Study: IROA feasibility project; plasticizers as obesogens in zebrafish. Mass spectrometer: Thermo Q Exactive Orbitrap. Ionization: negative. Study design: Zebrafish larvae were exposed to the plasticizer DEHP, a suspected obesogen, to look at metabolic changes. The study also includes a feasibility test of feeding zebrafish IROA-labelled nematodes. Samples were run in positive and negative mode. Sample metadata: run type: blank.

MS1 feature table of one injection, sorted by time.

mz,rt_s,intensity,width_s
189.999,148,1.8e4,2
127.015,148,1.7e4,3
98.024,149,2.2e4,4
128.010,149,1.4e4,3
97.004,149,1.4e4,2
129.976,149,1.3e4,15
352.906,149,1.3e4,1
116.949,149,1.4e4,3
308.930,150,1.9e4,4
344.880,150,1.7e4,3
111.020,150,1.4e4,2
219.949,150,1.7e4,3
226.928,150,1.5e4,2
146.966,150,9.3e3,4
115.999,150,2.0e4,5
114.990,150,1.6e4,2
117.016,151,1.2e4,9
116.950,151,1.3e4,2
78.958,152,2.4e4,4
238.878,152,2.0e4,2
419.906,152,1.5e4,2
103.999,153,1.6e4,2
100.988,153,7.4e4,6
99.019,153,1.4e4,7
162.989,154,1.9e4,4
91.995,154,1.4e4,4
211.981,154,1.7e4,4
270.917,154,1.4e4,2
144.945,155,2.0e4,2
120.002,155,2.0e4,2
100.988,155,6.6e4,1
530.879,155,2.8e4,10
524.863,155,1.4e4,5
128.035,156,1.4e4,1
144.991,156,1.4e4,4
100.988,156,7.4e4,1
119.947,156,1.3e4,1
97.004,156,1.2e4,2
154.946,156,1.2e4,3
112.989,157,1.6e4,2
